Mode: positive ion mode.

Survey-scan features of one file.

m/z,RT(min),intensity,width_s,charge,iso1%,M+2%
129.987,17.20,4.4e1,20,-,-,-
485.348,17.20,2.4e1,4,-,-,-
753.416,17.21,6.8e1,6,1,45,-
714.670,17.21,6.4e1,10,-,-,-
1347.868,17.21,5.1e1,5,-,-,-
699.630,17.21,5.0e1,6,-,-,-
473.353,17.21,2.5e1,5,-,-,-
792.745,17.21,2.5e1,2,-,-,-
766.739,17.21,2.4e1,3,-,-,-
1349.885,17.21,2.2e1,4,-,-,-
467.436,17.21,1.9e1,4,-,-,-
634.868,17.22,6.4e1,19,-,-,-
598.604,17.22,6.1e1,7,-,-,-
766.538,17.22,5.8e1,6,-,-,-
703.658,17.22,5.2e1,5,-,-,-
777.526,17.22,4.9e1,7,-,-,-
742.703,17.22,3.9e1,6,-,-,-
401.935,17.22,3.5e1,13,-,-,-
326.876,17.22,3.3e1,6,-,-,-
497.471,17.22,3.2e1,6,-,-,-
706.472,17.22,3.1e1,4,-,-,-
478.431,17.22,2.7e1,5,-,-,-
429.298,17.22,2.7e1,11,-,-,-
526.401,17.22,2.2e1,5,-,-,-
533.469,17.23,4.6e1,15,-,-,-
720.724,17.23,4.1e1,4,-,-,-
339.339,17.23,2.7e1,5,-,-,-
657.588,17.23,6.7e1,4,-,-,-
338.334,17.23,6.5e1,8,-,-,-
537.903,17.23,4.5e1,17,-,-,-
146.977,17.23,3.7e1,8,-,-,-
713.649,17.23,3.7e1,5,-,-,-
605.893,17.23,3.4e1,3,-,-,-
938.747,17.23,2.4e1,7,-,-,-
675.639,17.24,7.3e1,12,-,-,-
673.624,17.24,7.2e1,9,-,-,-
687.626,17.24,5.7e1,5,-,-,-
441.300,17.24,5.5e1,8,-,-,-
559.482,17.24,4.7e1,21,-,-,-
870.746,17.24,3.3e1,5,-,-,-
444.333,17.24,3.1e1,6,-,-,-
906.809,17.24,3.1e1,7,-,-,-
505.441,17.24,3.0e1,3,-,-,-
506.462,17.25,4.9e1,8,-,-,-
518.459,17.25,4.8e1,10,-,-,-
741.865,17.25,3.3e1,13,-,-,-
570.452,17.25,2.8e1,5,-,-,-
149.930,17.25,2.2e1,16,-,-,-
799.671,17.25,1.8e1,6,-,-,-
734.750,17.26,6.9e1,14,-,-,-
575.516,17.26,6.7e1,6,-,-,-
696.622,17.26,5.7e1,4,-,-,-
746.729,17.26,5.1e1,7,-,-,-
509.475,17.26,4.2e1,9,-,-,-
684.189,17.26,3.4e1,8,-,-,-
507.460,17.26,3.4e1,4,-,-,-
147.928,17.26,2.2e1,8,-,-,-
691.668,17.27,5.3e1,4,-,-,-
584.584,17.27,5.1e1,6,-,-,-
685.630,17.27,4.9e1,4,-,-,-
705.682,17.27,4.6e1,6,-,-,-
490.424,17.27,3.1e1,3,-,-,-
530.832,17.27,3.0e1,13,-,-,-
736.772,17.27,2.9e1,4,-,-,-
803.783,17.27,1.5e1,6,-,-,-
702.658,17.28,7.1e1,8,-,-,-
572.503,17.28,6.3e1,19,-,-,-
555.552,17.28,5.6e1,9,-,-,-
712.643,17.28,5.4e1,3,-,-,-
527.531,17.28,3.1e1,6,-,-,-
470.460,17.28,2.8e1,8,-,-,-
462.857,17.28,1.7e1,5,-,-,-
553.531,17.28,7.0e1,4,-,-,-
838.813,17.28,5.0e1,8,-,-,-
710.651,17.28,5.0e1,4,-,-,-
480.442,17.28,4.2e1,3,-,-,-
514.524,17.28,3.9e1,7,-,-,-
756.697,17.28,3.3e1,5,-,-,-
544.482,17.28,3.2e1,5,-,-,-
197.974,17.28,2.0e1,12,-,-,-
217.098,17.28,1.3e1,4,-,-,-
520.471,17.29,6.8e1,17,-,-,-
549.502,17.29,6.4e1,16,-,-,-
626.536,17.29,4.5e1,6,-,-,-
517.428,17.29,3.3e1,6,-,-,-
783.692,17.29,1.8e1,3,-,-,-
447.892,17.29,1.7e1,6,-,-,-
105.952,17.29,1.5e1,4,-,-,-
615.549,17.30,6.8e1,5,-,-,-
587.518,17.30,6.0e1,19,-,-,-
625.620,17.30,5.8e1,8,-,-,-
556.560,17.30,5.6e1,6,-,-,-
770.833,17.30,5.5e1,9,-,-,-
728.686,17.30,4.9e1,6,-,-,-
627.543,17.30,4.7e1,7,-,-,-
698.198,17.30,3.0e1,7,-,-,-
619.432,17.30,2.9e1,6,-,-,-
486.491,17.30,2.3e1,4,-,-,-
464.409,17.30,1.9e1,2,-,-,-
436.372,17.30,1.5e1,5,-,-,-
671.597,17.31,6.7e1,11,-,-,-
525.508,17.31,5.3e1,8,-,-,-
406.326,17.31,4.5e1,8,-,-,-
497.481,17.31,3.2e1,4,-,-,-
526.406,17.31,2.3e1,9,-,-,-
456.440,17.31,1.8e1,3,-,-,-
512.509,17.32,7.0e1,14,-,-,-
702.841,17.32,5.8e1,6,-,-,-
720.706,17.32,5.7e1,6,-,-,-
482.449,17.32,4.9e1,9,-,-,-
355.278,17.32,4.7e1,15,-,-,-
733.723,17.32,3.2e1,6,-,-,-
500.508,17.32,3.1e1,4,-,-,-
809.827,17.32,3.0e1,6,-,-,-
493.454,17.32,2.4e1,4,-,-,-
516.448,17.32,2.4e1,6,-,-,-
877.827,17.32,2.2e1,5,-,-,-
523.494,17.33,5.5e1,9,-,-,-
585.484,17.33,4.0e1,4,-,-,-
472.477,17.33,2.2e1,9,-,-,-
501.390,17.33,2.2e1,9,-,-,-
484.476,17.34,4.0e1,8,1,41,-
401.284,17.34,2.3e1,9,-,-,-
414.264,17.34,1.9e1,5,-,-,-
698.631,17.34,5.6e1,4,-,-,-
545.462,17.34,4.8e1,4,-,-,-
541.535,17.34,3.9e1,4,-,-,-
747.755,17.34,1.7e1,5,-,-,-
599.505,17.35,4.6e1,4,-,-,-
542.545,17.35,4.3e1,8,-,-,-
693.701,17.35,4.0e1,5,-,-,-
760.734,17.35,3.8e1,3,-,-,-
575.396,17.35,3.2e1,6,-,-,-
186.147,17.35,2.3e1,5,-,-,-
537.505,17.36,7.2e1,39,-,-,-
706.695,17.36,6.8e1,4,-,-,-
701.645,17.36,5.8e1,5,-,-,-
355.273,17.36,3.6e1,5,-,-,-
504.443,17.36,3.2e1,10,-,-,-
938.752,17.36,3.0e1,6,-,-,-
870.771,17.36,2.8e1,5,-,-,-
1110.788,17.36,1.8e1,6,-,-,-
496.469,17.37,6.4e1,4,-,-,-
730.690,17.37,5.7e1,9,-,-,-
480.448,17.37,4.1e1,13,-,-,-
492.440,17.37,3.8e1,11,-,-,-
500.496,17.37,3.5e1,5,-,-,-
326.875,17.37,3.3e1,17,-,-,-
713.648,17.38,3.9e1,6,-,-,-
735.660,17.38,2.5e1,5,-,-,-
186.139,17.38,2.2e1,5,-,-,-
438.387,17.38,1.9e1,5,-,-,-
645.594,17.39,7.2e1,4,-,-,-
577.539,17.39,7.1e1,15,-,-,-
583.580,17.39,6.9e1,5,-,-,-
670.615,17.39,6.8e1,8,-,-,-
629.558,17.39,6.7e1,3,-,-,-
539.529,17.39,6.4e1,6,-,-,-
712.658,17.39,5.2e1,8,-,-,-
558.490,17.39,5.0e1,6,-,-,-
547.486,17.39,4.9e1,5,-,-,-
406.317,17.39,4.2e1,4,-,-,-
605.890,17.39,3.8e1,2,-,-,-
747.745,17.39,2.7e1,4,-,-,-
1006.748,17.39,2.1e1,15,-,-,-
476.410,17.39,1.8e1,7,-,-,-
442.425,17.39,1.6e1,7,-,-,-
684.627,17.39,6.8e1,7,-,-,-
469.916,17.39,5.9e1,36,-,-,-
611.615,17.39,5.8e1,10,-,-,-
542.534,17.39,4.7e1,4,-,-,-
528.537,17.39,4.5e1,7,-,-,-
750.724,17.39,4.4e1,6,-,-,-
482.456,17.39,4.3e1,5,-,-,-
157.083,17.39,3.4e1,8,-,-,-
509.464,17.39,3.2e1,4,-,-,-
597.483,17.39,2.8e1,3,-,-,-
429.318,17.39,2.1e1,4,-,-,-
603.539,17.40,7.3e1,4,-,-,-
512.502,17.40,6.2e1,6,-,-,-
694.706,17.40,5.6e1,4,-,-,-
758.744,17.40,4.0e1,4,-,-,-
511.486,17.40,3.7e1,8,-,-,-
456.459,17.40,1.9e1,2,-,-,-
668.609,17.41,6.3e1,4,-,-,-
687.637,17.41,5.8e1,9,-,-,-
573.498,17.41,5.2e1,4,-,-,-
584.598,17.41,5.0e1,5,-,-,-
514.524,17.41,3.5e1,4,-,-,-
556.454,17.41,2.7e1,2,-,-,-
505.439,17.41,2.5e1,2,-,-,-
103.957,17.41,2.1e1,4,-,-,-
520.479,17.42,7.1e1,7,-,-,-
539.520,17.42,6.6e1,17,-,-,-
146.977,17.42,4.5e1,3,-,-,-
571.480,17.42,4.4e1,12,-,-,-
406.325,17.42,4.4e1,3,-,-,-
612.631,17.42,3.9e1,5,-,-,-
809.834,17.42,2.4e1,4,-,-,-
513.525,17.42,1.8e1,4,-,-,-
